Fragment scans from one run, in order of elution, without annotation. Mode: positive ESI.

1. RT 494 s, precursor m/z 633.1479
(633.155,999) (373.093,141) (287.008,85) (375.107,74) (371.096,73) (372.114,68) (355.078,64) (299.067,61) (223.062,56) (300.061,51) (356.076,49) (374.086,49) (448.119,48) (445.106,44) (301.058,35) (298.092,33) (363.026,33) (429.102,31) (167.064,28) (249.137,28) (586.940,28) (225.057,27)

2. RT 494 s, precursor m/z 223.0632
(207.031,999) (209.009,975) (157.928,621) (209.980,426) (200.977,390) (196.968,353)

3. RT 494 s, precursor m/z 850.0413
(807.997,999) (808.986,167) (675.982,166) (809.007,155) (655.916,138) (228.911,135) (563.943,116) (807.818,104) (523.956,96) (541.022,95) (319.939,91) (543.935,91) (559.920,89) (353.295,86) (523.926,86) (468.710,84) (283.256,82) (442.712,82) (381.271,80) (635.919,80) (317.855,75) (655.846,73)

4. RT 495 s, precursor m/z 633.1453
(633.151,999) (373.100,174) (374.107,103) (223.057,88) (372.106,84) (301.059,80) (374.078,80) (371.087,75) (287.011,64) (355.070,62) (449.109,58) (375.062,52) (254.807,47) (227.052,43) (217.184,38) (285.020,38) (301.122,37) (537.442,37) (279.215,33) (299.259,32) (464.711,31) (617.460,31)

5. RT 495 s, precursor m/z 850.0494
(807.995,999) (850.046,284) (675.971,182) (808.989,162) (807.865,154) (695.982,116) (807.832,113) (805.362,94) (451.939,87) (588.133,82) (325.216,79) (475.022,76) (245.935,72) (485.158,72) (543.955,72) (696.974,72) (810.001,72) (341.923,71) (245.012,69) (848.549,69) (768.009,68) (359.938,63)

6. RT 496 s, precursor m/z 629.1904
(371.102,999) (285.015,549) (355.072,418) (373.090,399) (225.041,279) (303.034,273) (299.086,244) (297.092,233) (225.000,209) (372.095,206) (297.061,190) (223.068,187) (223.037,182) (371.040,171) (372.065,169) (359.021,161) (357.062,153) (458.381,153) (445.117,147) (125.033,142) (167.043,142) (266.990,139)

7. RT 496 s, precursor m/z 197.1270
(153.960,999) (115.966,743) (91.045,604) (169.134,325)

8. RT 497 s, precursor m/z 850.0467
(808.012,999) (850.040,295) (809.038,214) (299.929,147) (675.975,144) (807.899,137) (451.961,135) (297.917,129) (808.977,126) (439.996,105) (449.938,101) (523.948,99) (471.958,88) (236.959,86) (431.956,86) (341.930,85) (693.912,85) (694.018,83) (423.199,77) (278.895,76) (423.173,76) (359.944,73)

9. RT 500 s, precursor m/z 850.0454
(808.001,999) (850.050,322) (809.014,139) (675.982,91) (807.901,82) (431.953,69) (543.954,68) (675.958,68) (441.984,61) (246.899,58) (695.970,58) (809.980,56) (214.999,55) (245.942,55) (429.960,53) (299.935,50) (337.943,50) (614.845,50) (696.009,50) (199.176,49) (282.952,49) (292.919,49)

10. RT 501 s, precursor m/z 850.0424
(807.998,999) (850.047,471) (809.000,247) (563.970,112) (807.911,90) (256.980,69) (807.835,68) (551.505,62) (561.975,60) (675.988,60) (287.994,55) (432.931,54) (391.949,52) (316.919,50) (161.042,49) (810.011,49) (245.949,48) (455.802,48) (325.049,46) (683.041,45) (543.962,43) (583.963,43)

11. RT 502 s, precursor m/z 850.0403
(807.999,999) (850.046,637) (675.978,244) (543.965,190) (809.015,144) (245.936,126) (806.386,112) (359.965,107) (315.945,101) (300.272,96) (552.019,96) (583.839,94) (248.899,91) (269.944,89) (333.200,89) (361.948,85) (203.137,80) (425.702,80) (441.966,78) (551.450,76) (340.925,75) (657.430,75)

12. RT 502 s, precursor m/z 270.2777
(270.273,999) (269.103,229) (269.131,179) (270.225,156)

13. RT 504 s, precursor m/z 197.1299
(197.131,999) (169.137,137) (98.053,92) (91.051,44)

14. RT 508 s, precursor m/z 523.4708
(523.465,999) (290.830,279) (288.980,170) (188.915,161) (521.574,126) (165.163,115) (404.177,107) (381.294,104) (434.793,104) (292.222,85) (514.699,57) (478.130,55)

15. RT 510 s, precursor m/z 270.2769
(270.277,999) (158.117,185)

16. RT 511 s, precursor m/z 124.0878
(124.088,999) (97.064,41)

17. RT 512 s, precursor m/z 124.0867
(124.088,999) (96.081,72)

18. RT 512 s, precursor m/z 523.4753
(523.473,999) (111.121,151) (226.222,149) (381.357,136) (208.914,131) (473.287,114) (241.890,108) (243.242,106) (125.125,101) (240.229,98) (481.319,98) (95.085,96) (225.195,93) (441.287,93) (284.821,88) (521.387,88) (355.035,86) (504.736,76) (507.252,73) (507.388,73) (299.051,63) (151.138,61)

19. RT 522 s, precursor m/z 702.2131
(371.103,999) (223.063,797) (355.071,667) (445.119,618) (359.028,520) (372.106,495) (285.010,483) (299.066,476) (356.068,339) (429.094,312) (300.062,260) (373.099,235) (267.000,215) (357.058,182) (225.043,178) (447.114,171) (297.085,163) (281.050,151) (207.032,136) (224.060,130) (431.101,122) (284.965,111)

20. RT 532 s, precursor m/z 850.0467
(807.999,999) (850.047,592) (675.964,312) (809.007,290) (807.901,128) (319.929,108) (543.946,106) (563.958,100) (246.912,92) (471.946,84) (304.937,81) (807.820,77) (391.926,72) (219.121,68) (299.924,68) (339.959,68) (655.983,68) (693.952,66) (321.940,61) (523.954,61) (248.915,60) (809.945,60)

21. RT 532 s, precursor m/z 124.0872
(124.089,999) (124.056,186) (123.092,152) (124.149,78)

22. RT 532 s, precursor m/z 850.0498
(808.004,999) (675.969,251) (808.989,220) (655.984,142) (356.073,135) (340.935,111) (190.913,109) (453.950,95) (355.082,88) (676.948,88) (685.427,88) (501.017,87) (164.955,85) (678.879,84) (245.894,82) (249.893,80) (202.095,78) (232.937,78) (411.931,77) (541.016,77) (241.948,74) (84.085,72)

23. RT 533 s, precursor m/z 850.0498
(807.992,999) (850.054,577) (809.031,193) (675.978,137) (248.914,133) (808.981,102) (319.934,84) (236.955,69) (349.994,69) (354.271,69) (564.949,68) (359.947,64) (635.984,64) (810.003,63) (227.899,55) (501.141,55) (521.819,53) (208.979,52) (807.718,52) (353.119,51) (295.927,49) (324.914,49)

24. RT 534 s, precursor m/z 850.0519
(808.002,999) (850.048,679) (809.017,325) (675.982,221) (807.883,202) (339.854,145) (319.941,125) (655.936,116) (675.937,104) (301.261,101) (184.938,99) (451.960,99) (563.914,99) (486.975,93) (489.016,93) (431.937,91) (655.984,91) (693.966,91) (543.987,89) (810.013,89) (563.949,88) (389.978,86)

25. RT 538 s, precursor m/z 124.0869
(124.088,999) (124.065,116) (123.081,103) (124.149,29)

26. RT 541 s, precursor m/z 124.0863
(124.086,999) (123.093,131) (123.062,59) (124.049,33)

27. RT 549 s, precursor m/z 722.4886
(663.450,999) (495.265,549) (664.463,514) (607.374,289) (551.330,244) (439.205,241) (552.342,168) (327.073,163) (664.401,158) (383.145,145) (440.206,135) (496.264,97) (363.177,92) (495.180,92) (553.344,90) (665.454,90) (608.397,82) (497.280,73) (551.499,63) (368.788,62) (284.245,58) (664.341,55)

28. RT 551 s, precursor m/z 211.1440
(211.142,999) (155.154,47)

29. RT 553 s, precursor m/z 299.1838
(299.183,999) (219.120,252) (186.081,215) (132.095,141) (296.745,141) (245.230,118) (241.061,101)

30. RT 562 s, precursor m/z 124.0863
(124.086,999) (123.093,118) (124.529,44) (124.049,42)

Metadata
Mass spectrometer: maXis
Sample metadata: run type: blank
Project: Staphylococcus healthy skin isolates
